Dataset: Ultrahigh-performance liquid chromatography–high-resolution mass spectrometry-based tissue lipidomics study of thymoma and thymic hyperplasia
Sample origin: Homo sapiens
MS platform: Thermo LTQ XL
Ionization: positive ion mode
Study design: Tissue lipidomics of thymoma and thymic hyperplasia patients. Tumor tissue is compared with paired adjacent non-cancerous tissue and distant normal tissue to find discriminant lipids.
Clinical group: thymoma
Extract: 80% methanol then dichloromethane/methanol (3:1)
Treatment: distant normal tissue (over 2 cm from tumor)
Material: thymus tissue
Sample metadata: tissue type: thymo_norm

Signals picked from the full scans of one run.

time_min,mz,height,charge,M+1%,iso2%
12.27,772.620,2.3e4,1,51,-
12.29,338.330,8.1e3,-,-,-
12.29,776.614,6.3e3,1,45,-
12.29,818.588,6.2e3,-,-,-
12.29,193.974,4.4e3,-,-,-
12.31,429.418,1.3e4,1,19,-
12.33,762.228,4.4e3,-,-,-
12.36,773.652,3.2e4,1,41,-
12.36,198.208,7.5e3,-,-,-
12.36,429.379,4.7e3,-,-,-
12.38,200.080,5.7e3,-,-,-
12.38,385.343,4.7e3,-,-,-
12.38,429.432,4.0e3,-,-,-
12.40,776.626,3.9e3,-,-,-
12.48,429.436,3.8e3,-,-,-
12.50,802.644,4.1e3,-,-,-
12.54,802.629,6.9e3,-,-,-
12.59,428.338,4.4e3,-,-,-
12.64,134.987,6.5e3,-,-,-
12.64,200.074,4.1e3,-,-,-
12.73,799.667,2.4e4,1,53,14
12.73,231.971,3.9e3,-,-,-
12.74,384.337,1.4e4,-,-,-
12.74,429.392,9.4e3,1,46,-
12.74,198.213,8.2e3,-,-,-
12.74,172.064,4.2e3,-,-,-
12.74,385.361,3.9e3,-,-,-
12.74,213.005,3.8e3,-,-,-
12.76,850.666,1.0e4,1,47,15
12.76,125.071,4.3e3,-,-,-
12.78,384.376,4.1e3,-,-,-
12.80,141.113,5.4e3,-,-,-
12.81,265.008,8.2e3,-,-,-
12.83,690.601,7.6e3,1,40,-
12.85,662.571,2.4e4,1,38,-
12.87,384.329,4.4e3,-,-,-
12.88,824.651,7.3e3,-,-,-
12.90,617.510,9.4e3,1,34,-
12.90,782.605,7.6e3,1,49,-
12.90,200.076,6.1e3,-,-,-
12.90,272.222,4.7e3,-,-,-
12.92,612.556,6.1e4,1,28,6
12.92,640.587,2.4e4,-,-,-
12.94,775.639,8.3e3,-,-,-
12.94,633.484,5.3e3,-,-,-
12.94,100.075,5.2e3,-,-,-
12.94,761.220,4.0e3,-,-,-
12.95,198.213,7.6e3,-,-,-
12.97,104.106,2.6e4,-,-,-
12.97,494.528,1.2e4,1,29,-
12.97,641.589,9.3e3,1,25,-
12.99,774.636,1.6e4,-,-,-
12.99,338.335,5.1e3,-,-,-
13.01,103.111,4.3e4,-,-,-
13.01,115.123,2.1e4,-,-,-
13.01,200.078,6.5e3,-,-,-
13.01,384.325,6.0e3,-,-,-
13.02,384.365,6.2e3,-,-,-
13.02,429.425,4.6e3,-,-,-
13.02,825.653,4.5e3,-,-,-
13.02,429.379,4.1e3,-,-,-
13.04,273.254,1.3e4,-,-,-
13.06,667.605,6.6e3,1,31,-
13.08,806.604,1.1e4,-,-,-
13.11,876.682,1.2e4,1,61,-
13.11,704.557,8.1e3,1,41,-
13.11,385.342,6.3e3,-,-,-
13.11,643.525,5.1e3,1,62,-
13.11,659.499,4.1e3,1,51,-
13.13,666.602,2.2e4,-,-,-
13.13,807.607,4.5e3,-,-,-
13.14,429.394,1.4e4,-,-,-
13.14,385.339,4.0e3,-,-,-
13.16,338.335,5.5e3,-,-,-
13.20,324.217,7.0e3,-,-,-
13.22,429.415,1.7e4,-,-,-
13.22,732.579,1.3e4,-,-,-
13.22,782.594,4.3e3,-,-,-
13.22,429.434,3.9e3,-,-,-
13.23,200.079,6.9e3,-,-,-
13.25,152.071,6.8e3,-,-,-
13.25,161.071,4.5e3,-,-,-
13.29,384.370,5.0e3,-,-,-
13.30,103.122,3.9e4,-,-,-
13.30,114.091,8.5e3,-,-,-
13.30,242.175,7.6e3,-,-,-
13.30,157.133,4.4e3,-,-,-
13.32,437.344,8.7e3,-,-,-
13.34,238.144,3.7e4,-,-,-
13.34,578.586,2.5e4,1,39,10
13.35,384.373,4.1e3,-,-,-
13.37,1108.771,4.5e3,1,58,-
13.39,172.133,5.4e3,-,-,-
13.42,125.986,3.2e4,-,-,-
13.44,436.342,4.2e4,-,-,-
13.44,130.159,2.9e4,-,-,-
13.44,125.107,2.6e4,-,-,-
13.44,102.129,7.7e3,-,-,-
13.51,178.037,4.2e3,-,-,-
13.53,195.123,6.1e3,-,-,-
